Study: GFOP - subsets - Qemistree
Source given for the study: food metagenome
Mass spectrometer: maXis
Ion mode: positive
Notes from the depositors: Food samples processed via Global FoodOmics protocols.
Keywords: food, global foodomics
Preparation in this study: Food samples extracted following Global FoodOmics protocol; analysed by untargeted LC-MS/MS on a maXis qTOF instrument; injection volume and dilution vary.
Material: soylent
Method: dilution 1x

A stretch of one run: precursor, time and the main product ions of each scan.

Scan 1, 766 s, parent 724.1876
No.;ProductMz;Rel. Int.
1;117.092;551
2;157.106;244
3;175.134;344
4;186.126;399
5;313.204;266
6;351.228;224
7;380.252;336
8;389.255;464
9;409.278;248
10;429.287;233
11;438.295;361
12;447.300;410
13;467.317;412
14;496.335;329
15;496.838;278
16;505.344;253
17;525.357;252
18;554.376;288
19;563.382;355
20;583.397;255
21;600.512;271
22;612.420;226
23;622.494;384
24;720.495;999
25;720.830;644
26;721.166;502
27;721.484;368
28;722.500;423

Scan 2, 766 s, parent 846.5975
No.;ProductMz;Rel. Int.
1;99.083;12
2;117.093;21
3;157.120;22
4;175.136;31
5;186.128;20
6;215.167;13
7;255.165;11
8;309.282;47
9;371.248;15
10;389.251;14
11;429.294;14
12;744.503;10
13;788.877;13
14;802.546;11
15;842.892;11
16;843.076;12
17;843.230;16
18;843.560;34
19;843.898;11
20;844.058;13
21;844.114;22
22;844.242;13
23;844.581;27
24;844.905;22
25;846.597;999

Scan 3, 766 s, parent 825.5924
No.;ProductMz;Rel. Int.
1;99.083;8
2;115.075;8
3;117.094;23
4;157.125;14
5;175.138;11
6;233.180;9
7;283.270;15
8;309.282;31
9;310.286;11
10;371.244;10
11;639.504;9
12;774.198;8
13;821.568;10
14;821.901;9
15;822.231;44
16;822.567;47
17;822.907;82
18;823.108;15
19;823.238;86
20;823.576;87
21;823.906;35
22;824.071;9
23;825.590;999

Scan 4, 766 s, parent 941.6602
No.;ProductMz;Rel. Int.
1;99.085;8
2;117.093;21
3;157.125;27
4;175.136;12
5;177.120;7
6;186.126;13
7;233.177;7
8;291.223;9
9;309.281;43
10;310.288;11
11;882.269;7
12;884.583;8
13;896.623;7
14;937.659;7
15;938.661;8
16;939.176;39
17;939.288;7
18;939.665;32
19;939.977;12
20;941.659;999

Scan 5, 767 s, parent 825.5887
No.;ProductMz;Rel. Int.
1;99.081;11
2;117.091;15
3;157.125;13
4;184.072;8
5;185.120;7
6;233.177;15
7;283.270;12
8;291.222;8
9;309.282;36
10;310.286;10
11;311.300;9
12;429.291;8
13;744.521;8
14;803.556;7
15;821.575;8
16;821.884;10
17;822.110;9
18;822.232;30
19;822.563;26
20;822.900;65
21;823.132;11
22;823.237;90
23;823.572;73
24;823.906;39
25;823.999;8
26;825.590;999

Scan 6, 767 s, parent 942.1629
No.;ProductMz;Rel. Int.
1;117.093;18
2;157.125;46
3;175.135;11
4;309.284;52
5;938.675;8
6;939.049;8
7;939.183;25
8;939.608;8
9;939.674;41
10;940.187;27
11;940.316;13
12;940.500;9
13;942.164;999

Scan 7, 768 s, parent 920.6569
No.;ProductMz;Rel. Int.
1;117.093;31
2;157.124;11
3;175.135;13
4;215.148;9
5;233.179;8
6;291.220;8
7;309.287;17
8;866.940;8
9;867.282;8
10;916.614;11
11;916.965;8
12;917.181;9
13;917.287;10
14;917.647;26
15;918.167;23
16;918.655;20
17;920.652;999

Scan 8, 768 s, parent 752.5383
No.;ProductMz;Rel. Int.
1;749.196;55
2;749.516;101
3;749.845;79
4;750.853;58
5;752.544;999

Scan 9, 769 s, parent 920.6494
No.;ProductMz;Rel. Int.
1;99.080;12
2;117.093;14
3;157.125;20
4;175.137;18
5;186.128;12
6;309.285;22
7;310.291;18
8;866.936;15
9;867.257;12
10;898.634;10
11;916.974;10
12;917.163;15
13;917.672;26
14;918.170;25
15;918.287;10
16;918.644;13
17;918.696;11
18;920.654;999

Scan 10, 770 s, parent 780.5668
No.;ProductMz;Rel. Int.
1;125.003;28
2;184.077;999
3;185.080;72
4;776.855;32
5;777.194;39
6;777.528;51
7;777.866;35
8;778.205;88
9;778.540;55
10;778.865;30
11;780.564;134

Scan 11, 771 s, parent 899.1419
No.;ProductMz;Rel. Int.
1;309.284;33
2;323.291;23
3;895.270;20
4;895.636;23
5;895.934;37
6;896.098;17
7;896.149;17
8;896.279;34
9;896.633;75
10;896.945;34
11;897.131;19
12;897.274;27
13;897.634;731
14;899.141;999

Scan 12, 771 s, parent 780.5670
No.;ProductMz;Rel. Int.
1;184.076;999
2;185.080;64
3;776.856;39
4;777.194;61
5;777.532;87
6;777.869;71
7;778.202;96
8;778.538;58
9;778.871;53
10;780.565;106

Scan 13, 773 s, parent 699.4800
No.;ProductMz;Rel. Int.
1;157.125;26
2;175.138;28
3;309.284;136
4;310.286;42
5;337.280;26
6;599.514;126
7;600.510;45
8;601.523;22
9;695.814;84
10;696.153;109
11;696.480;51
12;696.811;41
13;697.496;143
14;699.478;999

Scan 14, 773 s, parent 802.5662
No.;ProductMz;Rel. Int.
1;117.092;20
2;146.983;85
3;157.124;42
4;175.135;15
5;177.115;13
6;184.074;76
7;309.282;55
8;323.304;13
9;447.295;12
10;597.493;36
11;598.495;13
12;619.477;102
13;620.484;48
14;743.473;79
15;744.471;65
16;744.853;25
17;745.178;16
18;745.470;13
19;777.531;13
20;798.866;12
21;799.206;16
22;799.547;33
23;799.873;29
24;800.069;21
25;800.218;30
26;800.556;63
27;800.885;58
28;802.567;999

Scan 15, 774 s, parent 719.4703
No.;ProductMz;Rel. Int.
1;109.103;36
2;120.968;200
3;123.120;34
4;175.134;36
5;263.241;112
6;331.215;29
7;409.269;36
8;439.228;81
9;440.234;29
10;447.302;35
11;457.237;65
12;467.315;41
13;496.345;32
14;597.494;28
15;599.511;709
16;600.514;372
17;601.517;109
18;619.477;72
19;620.466;35
20;621.494;999
21;622.497;432
22;623.506;91
23;716.510;49
24;717.009;43
25;717.514;150
26;717.729;76
27;717.832;30
28;719.474;643

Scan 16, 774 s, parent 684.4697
No.;ProductMz;Rel. Int.
1;157.122;27
2;309.281;61
3;310.287;16
4;680.807;73
5;680.954;24
6;680.993;30
7;681.141;147
8;681.469;176
9;681.713;108
10;681.802;61
11;681.962;44
12;682.141;35
13;682.214;58
14;682.462;30
15;684.470;999

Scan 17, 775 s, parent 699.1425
No.;ProductMz;Rel. Int.
1;157.111;40
2;186.125;22
3;263.234;24
4;309.282;63
5;337.282;33
6;371.244;26
7;389.255;33
8;599.507;111
9;600.513;81
10;695.479;226
11;695.816;276
12;695.992;32
13;696.148;209
14;696.484;145
15;696.810;53
16;697.490;70
17;699.143;999

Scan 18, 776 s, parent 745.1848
No.;ProductMz;Rel. Int.
1;117.092;14
2;124.941;12
3;142.948;15
4;175.136;25
5;186.126;16
6;233.177;11
7;309.282;17
8;331.215;14
9;380.246;16
10;389.255;19
11;409.270;16
12;438.290;16
13;447.298;12
14;461.210;63
15;462.216;26
16;505.341;12
17;525.354;11
18;600.511;12
19;670.464;11
20;678.609;13
21;741.452;77
22;742.456;112
23;742.835;92
24;743.029;14
25;743.173;90
26;743.502;74
27;745.185;999

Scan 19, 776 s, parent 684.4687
No.;ProductMz;Rel. Int.
1;157.126;24
2;309.282;49
3;310.284;19
4;680.803;81
5;681.138;164
6;681.471;183
7;681.706;81
8;681.810;55
9;681.959;81
10;682.140;23
11;682.207;47
12;682.470;41
13;684.468;999

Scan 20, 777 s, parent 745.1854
No.;ProductMz;Rel. Int.
1;117.093;23
2;157.105;16
3;175.134;21
4;186.128;19
5;215.146;14
6;309.280;13
7;371.244;13
8;380.252;19
9;389.257;15
10;409.272;17
11;438.291;18
12;447.300;15
13;461.211;73
14;462.211;24
15;496.332;15
16;505.343;12
17;525.359;17
18;678.605;19
19;679.612;11
20;728.506;11
21;741.453;90
22;742.457;123
23;742.511;35
24;742.835;91
25;743.029;11
26;743.169;123
27;743.502;115
28;745.185;999

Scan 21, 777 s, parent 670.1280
No.;ProductMz;Rel. Int.
1;117.091;18
2;157.124;21
3;309.280;46
4;310.286;18
5;313.206;16
6;666.457;21
7;666.791;15
8;666.954;33
9;667.204;25
10;667.445;27
11;667.702;19
12;670.129;999

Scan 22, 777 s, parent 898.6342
No.;ProductMz;Rel. Int.
1;81.031;8
2;99.080;9
3;115.078;10
4;117.091;14
5;157.122;23
6;175.135;16
7;186.126;7
8;215.158;7
9;233.177;10
10;286.993;12
11;309.285;36
12;310.285;10
13;311.292;8
14;371.247;7
15;894.617;7
16;895.153;15
17;895.273;11
18;895.646;26
19;895.944;13
20;896.003;8
21;896.157;27
22;896.274;20
23;896.627;24
24;896.956;7
25;897.128;13
26;898.633;999

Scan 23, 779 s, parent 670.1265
No.;ProductMz;Rel. Int.
1;117.094;20
2;157.113;21
3;309.281;76
4;666.697;27
5;666.947;31
6;667.119;27
7;667.202;24
8;667.443;30
9;667.648;18
10;668.414;17
11;670.125;999

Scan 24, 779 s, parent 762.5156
No.;ProductMz;Rel. Int.
1;115.075;41
2;120.968;49
3;157.121;29
4;164.010;215
5;309.278;33
6;439.227;30
7;457.238;219
8;458.240;69
9;599.505;73
10;600.514;63
11;621.490;137
12;622.494;71
13;719.468;108
14;720.473;35
15;744.858;58
16;745.190;31
17;758.793;30
18;758.854;195
19;759.003;44
20;759.043;39
21;759.189;194
22;759.260;39
23;759.525;831
24;759.859;999
25;760.194;788
26;760.529;380
27;760.862;225
28;762.514;537

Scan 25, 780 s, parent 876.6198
No.;ProductMz;Rel. Int.
1;99.081;10
2;117.091;16
3;157.122;30
4;175.136;10
5;215.164;11
6;233.178;11
7;283.022;93
8;286.993;93
9;305.003;21
10;309.283;38
11;311.289;9
12;599.511;30
13;621.494;10
14;741.452;9
15;763.436;26
16;822.900;17
17;823.237;11
18;872.598;14
19;872.931;10
20;873.150;16
21;873.242;12
22;873.630;29
23;873.926;9
24;874.137;19
25;874.265;14
26;874.619;25
27;874.929;16
28;876.621;999

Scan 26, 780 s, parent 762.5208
No.;ProductMz;Rel. Int.
1;115.076;46
2;120.968;71
3;157.123;32
4;164.009;169
5;309.277;33
6;311.292;34
7;439.221;45
8;457.237;255
9;458.242;62
10;599.510;106
11;600.513;49
12;621.487;216
13;622.496;82
14;719.466;116
15;720.472;67
16;744.845;59
17;745.186;50
18;748.846;33
19;758.852;138
20;759.032;75
21;759.187;237
22;759.523;945
23;759.756;34
24;759.858;999
25;760.193;732
26;760.526;459
27;760.861;187
28;762.513;566

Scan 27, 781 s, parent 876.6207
No.;ProductMz;Rel. Int.
1;99.083;11
2;117.093;12
3;157.125;26
4;175.132;9
5;186.126;8
6;233.182;10
7;283.022;89
8;286.992;99
9;291.222;8
10;305.007;8
11;309.283;41
12;599.509;22
13;600.510;10
14;763.441;17
15;764.435;11
16;822.905;10
17;823.239;9
18;872.611;14
19;872.926;9
20;873.085;8
21;873.272;13
22;873.635;24
23;873.935;13
24;874.141;18
25;874.273;15
26;874.606;17
27;876.620;999

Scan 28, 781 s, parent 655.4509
No.;ProductMz;Rel. Int.
1;117.094;24
2;233.178;22
3;309.281;74
4;323.295;37
5;516.348;30
6;655.451;999

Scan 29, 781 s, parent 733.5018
No.;ProductMz;Rel. Int.
1;115.076;57
2;117.092;101
3;157.107;43
4;175.134;123
5;186.124;42
6;233.177;51
7;244.169;35
8;255.158;33
9;309.280;77
10;371.244;57
11;389.249;35
12;409.263;35
13;438.294;41
14;438.790;32
15;447.298;54
16;467.313;66
17;467.808;34
18;496.832;39
19;525.358;32
20;563.379;40
21;573.485;40
22;595.478;35
23;729.836;95
24;730.167;55
25;730.525;533
26;731.029;391
27;731.530;186
28;733.500;999

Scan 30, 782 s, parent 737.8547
No.;ProductMz;Rel. Int.
1;117.092;241
2;164.011;118
3;175.135;131
4;186.126;141
5;215.147;118
6;233.177;140
7;263.237;117
8;306.282;262
9;313.201;144
10;371.243;153
11;380.248;150
12;389.255;202
13;409.267;211
14;438.292;129
15;447.297;163
16;461.208;634
17;467.310;185
18;496.333;117
19;554.378;138
20;599.508;999
21;600.515;308
22;670.464;128
23;733.834;143
24;734.168;694
25;734.505;492
26;734.837;353
27;735.168;145
28;735.501;203

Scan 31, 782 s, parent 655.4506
No.;ProductMz;Rel. Int.
1;175.136;23
2;309.278;72
3;652.442;42
4;653.466;43
5;655.450;999

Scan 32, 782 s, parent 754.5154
No.;ProductMz;Rel. Int.
1;115.076;56
2;117.092;54
3;157.122;47
4;175.136;58
5;309.284;45
6;323.299;86
7;389.252;33
8;438.293;33
9;445.281;35
10;447.297;50
11;466.299;34
12;709.391;37
13;710.391;92
14;711.383;126
15;712.393;58
16;750.510;30
17;750.844;35
18;750.998;39
19;751.175;44
20;751.250;80
21;751.509;96
22;751.758;38
23;751.854;43
24;752.010;28
25;752.179;108
26;752.521;138
27;752.847;52
28;754.516;999

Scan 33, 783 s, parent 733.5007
No.;ProductMz;Rel. Int.
1;117.093;87
2;157.106;59
3;164.008;38
4;166.130;36
5;175.134;78
6;186.128;83
7;233.177;61
8;309.280;78
9;371.244;43
10;380.253;39
11;389.256;54
12;409.275;62
13;429.281;34
14;438.290;67
15;447.295;72
16;467.314;46
17;496.331;44
18;505.334;37
19;525.357;41
20;554.375;51
21;583.398;44
22;595.471;37
23;729.837;84
24;730.173;64
25;730.522;357
26;731.026;283
27;731.525;176
28;733.500;999

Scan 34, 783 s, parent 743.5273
No.;ProductMz;Rel. Int.
1;117.092;110
2;142.949;59
3;157.124;54
4;175.134;95
5;306.281;203
6;309.280;72
7;313.200;67
8;337.274;65
9;371.240;61
10;380.246;59
11;389.251;67
12;438.289;77
13;447.292;65
14;461.206;379
15;462.209;98
16;467.314;69
17;496.331;69
18;599.506;999
19;600.510;460
20;601.512;134
21;739.839;165
22;739.990;63
23;740.174;140
24;740.238;64
25;740.507;163
26;740.741;60
27;740.835;57
28;741.447;998

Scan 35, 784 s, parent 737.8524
No.;ProductMz;Rel. Int.
1;117.092;105
2;164.008;70
3;175.135;93
4;186.123;64
5;233.177;59
6;263.237;67
7;306.280;176
8;313.201;64
9;389.254;88
10;409.267;87
11;438.287;102
12;447.299;101
13;461.208;238
14;467.313;118
15;496.331;79
16;554.372;80
17;583.397;63
18;595.474;60
19;599.508;999
20;600.508;284
21;601.514;57
22;733.831;58
23;734.169;254
24;734.501;180
25;734.832;94
26;735.165;56
27;735.508;85
28;736.017;73

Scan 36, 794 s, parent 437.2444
No.;ProductMz;Rel. Int.
1;81.070;138
2;83.086;86
3;123.119;91
4;136.932;883
5;154.941;999
6;172.952;902
7;190.963;690
8;192.959;95
9;196.954;158
10;198.967;90
11;210.969;142
12;214.959;102
13;216.978;73
14;228.978;525
15;230.959;109
16;238.964;202
17;240.976;78
18;246.988;293
19;256.974;210
20;262.964;111
21;280.973;175
22;298.982;383
23;313.274;116
24;316.995;808
25;317.174;76
26;335.004;347
27;353.016;84
28;431.182;90
